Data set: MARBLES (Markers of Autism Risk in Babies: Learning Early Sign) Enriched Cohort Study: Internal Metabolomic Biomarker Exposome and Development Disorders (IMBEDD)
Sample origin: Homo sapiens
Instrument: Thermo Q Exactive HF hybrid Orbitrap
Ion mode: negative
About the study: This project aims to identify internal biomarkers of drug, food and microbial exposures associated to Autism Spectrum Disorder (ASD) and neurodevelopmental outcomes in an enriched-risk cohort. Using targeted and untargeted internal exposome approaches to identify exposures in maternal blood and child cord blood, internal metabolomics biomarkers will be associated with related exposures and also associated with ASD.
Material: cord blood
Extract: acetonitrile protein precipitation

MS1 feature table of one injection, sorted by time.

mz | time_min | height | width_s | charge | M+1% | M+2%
188.939 | 0.44 | 2.6e4 | 5 | - | - | -
96.985 | 0.44 | 1.6e4 | 2 | - | - | -
189.077 | 0.44 | 1.4e4 | 2 | - | - | -
91.009 | 0.44 | 1.1e4 | 2 | - | - | -
134.973 | 0.44 | 1.2e5 | 6 | - | - | -
140.955 | 0.44 | 6.5e4 | 4 | - | - | -
300.912 | 0.44 | 4.2e4 | 6 | - | - | -
278.930 | 0.44 | 4.1e4 | 5 | - | - | -
162.960 | 0.44 | 2.9e4 | 3 | - | - | -
94.963 | 0.44 | 2.5e4 | 5 | - | - | -
175.073 | 0.44 | 2.0e4 | 3 | - | - | -
241.145 | 0.44 | 1.2e4 | 2 | - | - | -
175.061 | 0.44 | 1.2e4 | 5 | - | - | -
427.025 | 0.44 | 1.1e4 | 2 | - | - | -
173.958 | 0.44 | 1.1e5 | 2 | - | - | -
286.997 | 0.44 | 2.3e4 | 5 | - | - | -
267.072 | 0.44 | 2.0e4 | 7 | - | - | -
94.964 | 0.44 | 1.9e4 | 2 | - | - | -
126.905 | 0.44 | 7.0e3 | 2 | - | - | -
233.078 | 0.45 | 6.8e4 | 1 | - | - | -
117.275 | 0.45 | 5.9e4 | 3 | - | - | -
115.076 | 0.45 | 5.3e4 | 11 | - | - | -
174.947 | 0.45 | 5.0e4 | 8 | - | - | -
357.029 | 0.45 | 4.6e4 | 2 | - | - | -
154.062 | 0.45 | 3.5e4 | 4 | - | - | -
156.001 | 0.45 | 2.5e4 | 3 | - | - | -
165.019 | 0.45 | 1.9e4 | 3 | - | - | -
231.082 | 0.45 | 1.7e4 | 5 | - | - | -
240.871 | 0.45 | 1.3e4 | 2 | - | - | -
155.002 | 0.45 | 3.6e5 | 9 | - | - | -
166.015 | 0.45 | 1.8e4 | 2 | - | - | -
403.035 | 0.45 | 1.5e4 | 1 | - | - | -
129.019 | 0.45 | 1.5e4 | 1 | - | - | -
173.008 | 0.45 | 1.5e4 | 4 | - | - | -
381.977 | 0.45 | 1.2e4 | 3 | - | - | -
335.047 | 0.46 | 2.0e5 | 2 | - | - | -
468.982 | 0.46 | 3.9e4 | 2 | - | - | -
174.937 | 0.46 | 2.4e4 | 2 | - | - | -
326.068 | 0.46 | 2.4e4 | 1 | - | - | -
346.011 | 0.46 | 2.4e4 | 1 | - | - | -
626.972 | 0.46 | 2.0e4 | 1 | - | - | -
447.000 | 0.46 | 1.9e5 | 2 | 1 | 11 | -
259.999 | 0.46 | 6.6e4 | 2 | - | - | -
165.014 | 0.46 | 4.8e4 | 1 | - | - | -
525.183 | 0.46 | 4.2e4 | 2 | - | - | -
177.041 | 0.46 | 3.5e4 | 4 | - | - | -
227.202 | 0.46 | 3.1e4 | 5 | - | - | -
524.977 | 0.46 | 3.0e4 | 2 | - | - | -
171.066 | 0.46 | 2.5e4 | 1 | - | - | -
352.016 | 0.47 | 8.6e4 | 2 | - | - | -
665.086 | 0.47 | 6.2e4 | 3 | - | - | -
419.000 | 0.47 | 5.1e4 | 1 | - | - | -
493.005 | 0.47 | 4.3e4 | 2 | - | - | -
388.015 | 0.47 | 3.4e4 | 1 | - | - | -
255.060 | 0.47 | 3.2e4 | 2 | - | - | -
514.988 | 0.47 | 2.7e4 | 1 | - | - | -
227.041 | 0.47 | 2.6e4 | 5 | - | - | -
223.054 | 0.47 | 2.1e5 | 1 | - | - | -
397.018 | 0.47 | 1.6e5 | 2 | - | - | -
212.005 | 0.47 | 1.5e5 | 4 | - | - | -
340.021 | 0.47 | 1.0e5 | 2 | - | - | -
644.108 | 0.47 | 3.9e4 | 2 | - | - | -
104.954 | 0.47 | 3.7e4 | 9 | - | - | -
314.069 | 0.48 | 1.2e5 | 4 | - | - | -
174.956 | 0.48 | 7.2e4 | 2 | - | - | -
237.049 | 0.48 | 4.2e4 | 2 | - | - | -
431.023 | 0.48 | 8.6e4 | 2 | - | - | -
419.026 | 0.48 | 6.1e4 | 2 | - | - | -
407.008 | 0.48 | 5.1e4 | 2 | - | - | -
371.024 | 0.48 | 4.7e4 | 1 | - | - | -
482.977 | 0.48 | 1.4e5 | 2 | - | - | -
484.974 | 0.48 | 4.9e4 | 1 | - | - | -
721.070 | 0.49 | 1.4e5 | 2 | - | - | -
279.117 | 0.49 | 7.8e4 | 2 | - | - | -
134.895 | 0.49 | 1.3e5 | 3 | - | - | -
448.980 | 0.49 | 1.1e5 | 3 | - | - | -
388.986 | 0.49 | 8.6e4 | 3 | - | - | -
287.105 | 0.49 | 8.0e4 | 1 | - | - | -
117.256 | 0.50 | 3.2e5 | 1 | - | - | -
347.003 | 0.50 | 2.8e5 | 7 | - | - | -
247.077 | 0.50 | 2.4e5 | 2 | - | - | -
521.057 | 0.50 | 2.2e5 | 3 | - | - | -
913.215 | 0.50 | 1.9e5 | 5 | - | - | -
229.036 | 0.50 | 1.2e5 | 2 | - | - | -
304.053 | 0.50 | 1.2e5 | 2 | - | - | -
287.114 | 0.50 | 1.2e5 | 4 | - | - | -
223.036 | 0.50 | 1.0e5 | 1 | - | - | -
262.070 | 0.50 | 5.6e4 | 2 | - | - | -
252.017 | 0.50 | 5.4e4 | 1 | - | - | -
311.106 | 0.50 | 1.5e5 | 1 | - | - | -
270.622 | 0.50 | 1.5e5 | 2 | - | - | -
98.965 | 0.50 | 1.1e5 | 2 | - | - | -
625.116 | 0.50 | 5.6e4 | 2 | - | - | -
469.104 | 0.51 | 2.8e5 | 2 | - | - | -
354.000 | 0.51 | 2.2e5 | 2 | - | - | -
261.110 | 0.51 | 1.5e5 | 3 | - | - | -
268.606 | 0.51 | 1.3e5 | 4 | - | - | -
281.114 | 0.51 | 1.2e5 | 3 | - | - | -
248.582 | 0.51 | 6.7e4 | 1 | - | - | -
232.054 | 0.51 | 3.3e5 | 3 | - | - | -
